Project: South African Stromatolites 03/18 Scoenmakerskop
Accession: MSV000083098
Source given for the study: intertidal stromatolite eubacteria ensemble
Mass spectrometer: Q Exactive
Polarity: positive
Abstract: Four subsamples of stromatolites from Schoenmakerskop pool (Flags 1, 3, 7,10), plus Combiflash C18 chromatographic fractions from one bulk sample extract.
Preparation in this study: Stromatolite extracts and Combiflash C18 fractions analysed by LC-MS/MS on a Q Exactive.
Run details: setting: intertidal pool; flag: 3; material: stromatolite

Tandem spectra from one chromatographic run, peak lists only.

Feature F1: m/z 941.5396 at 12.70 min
#ProductMz	height
499.213	5
527.205	100
549.214	3
557.198	6
558.198	11
559.232	21
581.240	33
603.222	9
630.230	4
631.220	21
663.241	7
859.536	8
881.518	18
941.535	16

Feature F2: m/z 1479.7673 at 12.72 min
#ProductMz	height
535.235	90
536.237	46
567.262	11
594.246	22
595.254	100
596.260	56
609.267	14
610.279	8
873.546	26
874.554	27
888.582	38
889.574	46
890.574	13
915.444	8

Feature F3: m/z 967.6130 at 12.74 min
#ProductMz	height
91.904	6
157.803	3
185.108	5
193.769	3
543.224	42
544.230	7
657.294	26
671.307	11
674.288	4
688.304	12
689.316	70
853.375	3
935.585	4
967.614	100

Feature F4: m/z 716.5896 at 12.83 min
#ProductMz	height
81.070	3
83.086	4
91.905	4
95.085	4
97.101	3
109.101	3
237.221	3
271.264	2
374.266	9
375.272	9
629.513	76
642.544	30
656.522	7
657.526	100

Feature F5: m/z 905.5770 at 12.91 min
#ProductMz	height
451.210	12
452.217	11
453.227	36
524.240	15
525.250	100
551.265	12
567.262	72
583.255	43
584.260	26
626.273	47
627.282	78
710.565	22
887.566	19
905.574	90

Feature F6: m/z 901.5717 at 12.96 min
#ProductMz	height
485.235	15
489.193	4
503.244	8
515.244	19
521.216	11
531.239	53
559.235	26
563.224	80
581.241	14
591.261	100
622.242	12
623.249	59
859.529	4
869.556	7

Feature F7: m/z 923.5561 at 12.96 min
#ProductMz	height
522.202	2
526.196	7
537.226	100
569.216	38
613.243	13
645.268	21
923.565	23

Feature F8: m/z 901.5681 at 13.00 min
#ProductMz	height
485.234	15
503.247	12
515.245	19
521.215	8
531.239	59
549.253	5
559.233	26
563.224	61
581.240	12
591.261	100
622.248	8
623.252	45
869.556	7
901.568	13

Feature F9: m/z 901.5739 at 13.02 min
#ProductMz	height
485.235	12
503.246	9
515.245	16
521.212	3
531.240	47
549.251	3
559.235	23
563.251	35
581.241	5
591.261	100
622.277	7
623.269	33
869.559	7
901.577	11

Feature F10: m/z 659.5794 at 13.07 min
#ProductMz	height
81.070	2
95.085	3
115.087	100
141.066	3
263.238	3
331.311	4
359.305	8
377.316	36
395.326	13

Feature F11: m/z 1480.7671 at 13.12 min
#ProductMz	height
304.096	7
535.234	74
536.236	35
594.246	17
595.255	100
596.257	40
609.269	10
610.269	9
873.551	14
874.558	36
888.581	51
889.580	59
1222.061	6
1374.417	6

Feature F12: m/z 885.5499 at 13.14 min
#ProductMz	height
475.211	8
476.223	3
507.241	5
521.218	2
531.238	8
547.232	8
548.242	2
549.250	100
567.262	4
607.254	11
608.263	24
609.271	95
885.551	56

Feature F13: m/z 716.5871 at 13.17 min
#ProductMz	height
86.110	2
95.086	3
113.964	2
347.845	2
370.886	2
374.267	11
375.271	9
629.512	90
642.542	35
655.287	2
656.523	9
657.526	100
716.577	44

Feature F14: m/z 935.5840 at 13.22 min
#ProductMz	height
437.236	11
451.255	18
465.227	8
519.240	15
536.239	13
537.254	17
551.265	55
553.281	22
597.270	10
638.271	18
639.281	63
656.276	8
657.293	27
935.587	100

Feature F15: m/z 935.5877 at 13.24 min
#ProductMz	height
423.220	9
437.234	8
451.251	18
465.229	8
475.211	7
519.241	17
536.243	11
537.250	10
551.267	52
553.276	15
638.271	9
639.282	71
657.298	14
935.588	100

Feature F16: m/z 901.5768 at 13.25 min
#ProductMz	height
421.756	8
475.211	12
485.235	17
503.246	13
515.246	17
531.240	68
559.233	28
563.270	76
591.261	100
622.274	15
623.285	78
861.950	7
869.554	10
901.568	34

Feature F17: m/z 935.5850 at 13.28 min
#ProductMz	height
423.219	8
451.254	17
465.228	7
519.240	20
536.244	15
537.252	17
551.268	55
553.284	18
565.243	10
597.271	8
638.267	10
639.282	74
657.291	20
935.587	100

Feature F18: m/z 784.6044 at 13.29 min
#ProductMz	height
85.029	5
91.905	3
113.060	7
236.150	2
374.266	3
395.316	3
415.284	5
417.298	6
656.522	4
657.527	30
697.538	100
710.568	16
784.606	66

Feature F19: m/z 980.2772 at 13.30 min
#ProductMz	height
91.057	52
149.045	12
167.056	48
225.043	31
239.095	53
281.052	10
285.011	17
299.062	100
344.977	14
355.071	39
359.029	59
415.036	11
429.091	26
503.106	11

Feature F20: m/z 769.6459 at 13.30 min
#ProductMz	height
236.150	6
428.314	15
474.379	2
475.382	2
710.569	100
711.598	16

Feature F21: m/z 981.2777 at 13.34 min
#ProductMz	height
91.058	82
149.045	20
167.056	60
221.085	20
225.043	32
239.095	70
285.010	21
299.062	100
300.062	55
344.978	20
355.069	36
359.028	56
360.028	36
430.090	23

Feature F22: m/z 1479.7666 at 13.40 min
#ProductMz	height
91.907	6
461.194	6
535.235	81
567.256	8
594.248	21
595.256	100
609.271	9
873.548	35
887.568	13
888.576	54
889.576	15
1062.058	5
1257.491	7
1351.592	7

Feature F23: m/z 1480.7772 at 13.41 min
#ProductMz	height
91.905	10
535.234	100
536.237	50
594.246	20
595.254	87
596.260	54
609.270	14
610.275	16
873.551	22
874.558	17
888.573	39
889.579	43
890.587	10
1308.244	10

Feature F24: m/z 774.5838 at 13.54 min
#ProductMz	height
140.068	60
196.230	4
236.149	9
389.263	4
417.297	20
511.444	4
567.199	4
653.512	100
657.507	8
671.526	4
687.516	20
708.219	4
712.584	13
774.587	66

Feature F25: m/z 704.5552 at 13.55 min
#ProductMz	height
85.029	3
91.904	7
113.060	6
189.229	3
255.162	3
341.271	3
363.250	7
424.991	3
555.899	3
590.479	7
617.492	100
630.542	41
675.393	3
704.554	76

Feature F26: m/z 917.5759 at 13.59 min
#ProductMz	height
505.223	7
507.236	3
521.218	21
537.248	3
565.246	3
579.260	100
581.240	11
597.270	3
607.256	14
623.249	7
638.274	30
639.282	96
859.537	3
917.577	67

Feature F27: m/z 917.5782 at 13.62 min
#ProductMz	height
505.223	6
506.232	3
507.241	3
521.218	22
537.250	3
565.245	3
579.260	100
581.240	10
607.255	11
623.251	6
638.274	25
639.282	90
859.538	4
917.578	52

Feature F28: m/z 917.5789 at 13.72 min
#ProductMz	height
505.222	6
506.233	4
507.239	3
521.219	20
537.249	3
579.261	100
581.241	11
597.272	3
607.255	11
623.249	6
638.274	25
639.282	97
859.535	5
917.579	64

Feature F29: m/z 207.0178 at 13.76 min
#ProductMz	height
115.964	100
116.972	7
133.975	38
148.087	3
156.991	9
165.113	4
165.991	9
184.002	16
207.018	2
